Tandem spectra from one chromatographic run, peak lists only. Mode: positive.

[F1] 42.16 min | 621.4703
#Ion m/z	abundance
231.1504	465
249.0221	4738
571.5692	483
585.4423	1482
589.3555	3591
603.3887	9999

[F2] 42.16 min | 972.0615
#Ion m/z	abundance
231.1749	482
249.0286	2401
696.4259	778
937.7163	1410
939.0035	1008
939.7188	4953
940.8248	1489
951.7302	2712
952.9382	2700
953.7026	9999
954.7817	3432
969.8223	1593

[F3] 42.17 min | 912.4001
#Ion m/z	abundance
341.1313	6059
363.1636	3257
615.0312	3601
615.9340	863
617.0665	1089
618.8271	1743
619.4643	665
621.4944	9999
637.4098	4301
639.3334	2196
876.1072	539
893.2392	1782
894.7373	1017
895.7307	646
909.8216	405
910.8020	579

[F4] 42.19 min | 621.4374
#Ion m/z	abundance
231.0615	583
249.1765	4831
571.5644	454
585.5212	1531
589.4531	3415
603.4115	9999

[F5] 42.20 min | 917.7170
#Ion m/z	abundance
363.1308	1821
637.3910	1402
639.3517	637
641.4595	1565
643.3647	9999
644.4204	2389

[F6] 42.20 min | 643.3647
#Ion m/z	abundance
209.1614	875
271.0448	5205
289.1217	762
363.1003	9999
364.2302	604
457.3523	2610
458.3850	590
475.3807	1196
531.5994	986
611.3066	2422
612.4692	529
625.3962	1568
641.5255	820

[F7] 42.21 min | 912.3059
#Ion m/z	abundance
323.2195	1010
341.1202	9999
342.3376	767
363.1769	4589
614.2042	1028
615.0836	5610
616.1845	1817
617.1359	881
618.3787	2309
619.2526	2456
620.4550	635
621.4658	8573
637.2783	6806
638.5113	759
639.5168	4306
892.8154	882
893.5872	1653
894.3760	410
895.2046	929
909.6590	440

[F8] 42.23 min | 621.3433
#Ion m/z	abundance
231.1133	582
249.0388	4821
571.5499	477
585.4479	1415
589.4379	3728
603.4167	9999

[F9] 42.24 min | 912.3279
#Ion m/z	abundance
323.1160	695
341.1763	9999
342.2069	832
363.1402	4885
614.4042	1394
615.0867	4765
616.1862	1559
616.9448	904
617.7991	843
618.8779	2903
619.6612	1648
620.7943	702
621.5028	1177
637.4134	5932
638.4612	970
639.5429	2688
892.5378	679
893.4476	2251
894.3696	664
909.8734	420

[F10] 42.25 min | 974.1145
#Ion m/z	abundance
231.1316	403
249.1427	3327
341.1393	2905
703.6070	503
939.8027	5639
940.7044	3859
941.7476	1434
953.6384	9999
954.6738	9740
955.7776	3015
956.8253	533
971.6865	505

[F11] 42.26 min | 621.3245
#Ion m/z	abundance
231.0261	604
249.0828	4543
571.4221	582
585.4433	1820
589.4033	3210
603.3440	9999

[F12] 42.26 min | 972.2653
#Ion m/z	abundance
231.1075	410
249.1630	2927
587.6776	743
696.3013	527
937.7531	920
938.7730	759
939.7999	5727
940.7430	1899
951.7526	2245
953.1628	4087
953.7984	9999
954.7805	4699
969.8697	1640

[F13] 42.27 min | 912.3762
#Ion m/z	abundance
341.1152	9999
342.0414	616
363.1123	4711
614.2962	770
615.0399	3925
616.0617	1246
617.0534	918
618.1676	1461
619.2510	3254
620.1741	602
621.3608	1097
637.3890	5927
638.5867	755
639.5112	2690
892.5101	1495
893.5112	1136
894.3782	400

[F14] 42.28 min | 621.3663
#Ion m/z	abundance
230.9875	743
249.1254	4953
571.3998	655
585.5623	1586
589.3217	3186
601.5167	478
603.3813	9999

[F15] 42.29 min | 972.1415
#Ion m/z	abundance
231.1376	458
249.0947	2467
587.7149	583
803.8054	408
937.7276	1095
938.8025	441
939.8028	4548
940.7356	1567
951.6644	2297
952.9949	2270
953.8187	9999
954.7940	3398
969.6768	1407

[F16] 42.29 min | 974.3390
#Ion m/z	abundance
231.0887	505
249.1118	3637
323.2186	496
341.1363	3430
363.2100	1328
635.4764	586
680.8929	881
703.4112	2395
939.7476	5375
940.7452	3535
941.8359	1207
953.7007	8705
954.7184	9999
955.7086	3405
956.7437	840

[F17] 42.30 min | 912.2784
#Ion m/z	abundance
323.1676	519
341.0930	9999
342.2359	991
363.1702	5014
615.0344	4855
616.1710	1361
617.0057	704
617.9371	745
619.0126	2084
619.7482	1122
637.3022	6342
638.3850	626
639.4041	3891
892.7592	1224
893.3631	1333
894.2597	635
909.7097	626

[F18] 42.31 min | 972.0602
#Ion m/z	abundance
249.0948	2213
937.7452	836
938.9570	922
939.8016	4338
940.9199	1711
951.8116	2666
952.8911	1695
953.8027	9999
954.8610	3877
969.7460	1305

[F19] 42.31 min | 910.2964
#Ion m/z	abundance
323.2851	813
341.1386	9999
363.1503	4301
456.6906	435
525.6191	567
551.5422	509
607.6967	1662
608.7609	640
615.0480	4126
616.2411	783
617.1934	1265
618.4837	1910
619.2454	2272
635.6827	912
637.3109	9403
649.9717	471
663.9265	734
670.1957	518
691.6440	577
714.6603	487
763.0803	443
798.0418	401
829.6617	853
831.0131	467
843.1074	440
873.5670	752
884.1436	400
886.2886	510
890.6003	1726
891.5554	2112
892.6639	2788
893.6080	765
902.7935	494
907.8317	3479

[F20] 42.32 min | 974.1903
#Ion m/z	abundance
231.1099	572
249.0197	2773
341.1536	3383
363.1442	544
681.1592	1306
703.4448	1186
939.8518	4406
940.7321	2820
941.7910	1144
953.7258	9999
954.7172	7543
955.7710	2306
956.7408	589
971.7569	547

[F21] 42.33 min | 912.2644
#Ion m/z	abundance
323.1746	454
341.0847	9999
342.2155	652
363.1558	3833
614.3008	521
615.0535	3845
615.9797	1428
617.1028	748
618.3297	947
619.2110	3042
637.3243	6093
638.4206	659
639.5218	2724
892.1893	679
893.0718	1539
893.7231	851
909.8181	511

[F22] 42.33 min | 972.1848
#Ion m/z	abundance
248.9833	2939
587.7372	721
803.7813	404
937.7610	642
938.9986	1052
939.7809	3811
940.8166	2046
951.6733	2033
952.8572	2946
953.7311	9999
954.7493	3928
969.7748	1212

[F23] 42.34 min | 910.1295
#Ion m/z	abundance
249.1049	688
341.1646	9604
363.0342	3747
525.5124	828
607.6849	3017
608.6555	1587
614.9669	5131
616.1277	1262
617.1848	2042
619.2657	1522
629.5136	627
635.5300	549
636.4058	556
637.4587	9999
649.7970	556
663.7111	802
669.5888	431
685.4202	612
700.6820	425
755.6115	907
772.5757	456
811.2259	771
837.7417	649
848.6954	534
855.6476	552
864.9399	840
887.5663	688
890.0696	1647
890.9440	1852
891.6165	3115
892.6371	1506
893.7576	996
907.7898	2785

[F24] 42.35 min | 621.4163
#Ion m/z	abundance
231.1713	688
249.0730	4794
571.4868	541
585.5393	1645
589.3455	3557
601.3927	440
603.4069	9999

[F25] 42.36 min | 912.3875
#Ion m/z	abundance
305.1408	434
341.1836	9999
342.1378	884
363.1082	7153
614.5165	1262
615.1570	3698
616.1187	1308
616.8109	612
618.1364	615
618.9965	3232
620.0211	662
637.3398	9071
638.4264	666
639.5197	4123
892.6262	411
893.3946	1875
894.4683	509
909.7832	434

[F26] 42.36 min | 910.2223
#Ion m/z	abundance
294.9924	465
323.1833	542
338.9342	537
341.1883	9999
363.0887	3674
385.7330	526
429.0969	542
523.6544	725
589.5673	747
607.6576	1507
608.9573	440
615.0550	8754
616.7438	1660
617.3565	1053
618.3996	820
619.2322	732
635.7073	609
637.4980	6791
809.0406	538
874.8036	482
875.7127	456
889.8408	472
890.9976	2881
891.8267	1451
892.4917	575
893.3245	739
894.2947	561
907.5621	2534

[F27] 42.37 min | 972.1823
#Ion m/z	abundance
249.1579	2649
587.7556	1295
803.6513	424
937.7209	1183
939.6236	5502
940.7478	1865
951.6320	2132
952.9814	2854
953.8061	9999
954.8103	3784
969.7338	1633

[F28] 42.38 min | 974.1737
#Ion m/z	abundance
231.0030	524
249.1002	3139
341.0168	3567
363.2139	805
588.2965	469
681.0301	1066
703.5439	1354
939.7731	4528
940.8630	3059
941.8084	851
953.7859	9999
954.7133	7406
955.7280	2230
956.7006	462

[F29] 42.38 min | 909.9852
#Ion m/z	abundance
323.3220	745
341.1930	9999
363.1782	4255
406.4515	705
525.6136	817
607.8538	1485
608.6013	443
614.9770	7109
616.7022	1428
617.3616	1175
619.3492	496
637.3068	9145
685.4153	561
870.1572	485
885.9694	1077
889.6026	543
890.8483	1816
891.6935	2490
893.8101	1409
907.2788	402
907.9037	2095

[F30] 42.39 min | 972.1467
#Ion m/z	abundance
231.1119	467
249.0844	3401
587.6900	1319
588.7783	484
803.7462	408
937.8531	1089
938.9813	1571
939.7798	6015
940.7662	2297
951.7973	3054
953.1731	5234
953.7788	9999
954.6339	5444
969.7405	2016

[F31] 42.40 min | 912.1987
#Ion m/z	abundance
341.1260	9999
363.0008	7016
614.3232	1206
614.9888	4243
616.1740	1371
617.2969	1022
618.0267	436
619.0438	4196
637.4044	9862
638.3943	648
639.3991	3921
893.0231	1614
893.7674	630

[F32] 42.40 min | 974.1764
#Ion m/z	abundance
249.0687	2472
341.1180	2319
363.1703	1068
635.4774	424
681.1405	696
703.3612	1213
939.7021	3752
940.7905	2932
941.8247	1173
953.7914	9999
954.8011	6547
955.7462	2472
956.6584	720

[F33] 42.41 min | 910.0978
#Ion m/z	abundance
341.1462	9999
363.2021	3501
607.7338	1427
608.6994	741
614.2918	744
615.1564	6181
616.0863	839
617.2044	2622
618.4477	743
619.3107	646
635.9641	621
637.3550	7753
649.8365	407
663.8426	426
767.9431	459
872.4880	519
881.4669	405
890.4700	1866
891.4589	1755
893.1216	569
907.9321	1531

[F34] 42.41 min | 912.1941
#Ion m/z	abundance
341.1953	8090
342.1444	547
363.0289	6537
614.3774	564
615.0466	3996
616.0322	1067
617.1013	1100
618.1348	803
619.2498	2920
637.4032	9999
638.5825	1134
639.4266	3476
892.5286	484
893.3298	1523

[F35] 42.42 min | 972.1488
#Ion m/z	abundance
249.1102	2881
341.1460	518
587.7065	735
803.6379	496
937.7416	999
939.2465	1769
939.8738	3899
940.7839	1969
951.7703	2080
953.0484	2820
953.8120	9999
954.7449	3586
969.8032	1565

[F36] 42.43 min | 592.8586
#Ion m/z	abundance
459.0612	2534
584.1780	9999
585.1457	1769

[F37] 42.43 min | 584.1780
#Ion m/z	abundance
133.1246	769
177.1351	956
207.7579	646
221.2089	1499
229.7666	1022
243.2995	675
265.2708	654
273.7410	1581
317.7570	495
339.3273	662
354.6635	980
376.9171	1100
383.0973	493
398.6884	511
458.9167	9999
540.1367	804
561.9461	705

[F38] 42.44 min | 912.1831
#Ion m/z	abundance
323.0646	500
341.1229	7348
342.1128	542
363.0556	7055
614.3710	576
615.1528	3069
617.0231	901
618.0870	582
618.7559	1362
619.3756	1344
637.3479	9999
638.4761	917
639.5517	3867
892.5618	1029
893.3267	1438

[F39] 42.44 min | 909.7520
#Ion m/z	abundance
249.2057	495
323.1031	849
341.0620	9999
342.1642	857
363.1623	4343
607.7355	1590
614.5317	1258
615.2332	4663
616.8193	3027
617.5575	1045
622.1336	446
635.5682	942
636.8572	971
637.5338	6977
649.8174	598
663.9273	412
685.5812	646
716.0714	426
813.6591	428
889.2190	623
889.8885	1084
890.6724	2374
891.8399	1692
892.8906	1429
906.6544	929
907.8184	936

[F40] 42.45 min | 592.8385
#Ion m/z	abundance
458.8619	1437
584.1648	9999
585.1680	1528

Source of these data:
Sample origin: Halococcoides cellulosivorans
Mass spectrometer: LTQ XL
Study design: Intact polar lipids of halo(alkali)philic archaea from hypersaline lakes were profiled, one run per strain. The design is a survey of lipid composition across species, with no experimental treatment.
Setting: hypersaline lake isolate
Material: archaeal biomass lipid extract
Title: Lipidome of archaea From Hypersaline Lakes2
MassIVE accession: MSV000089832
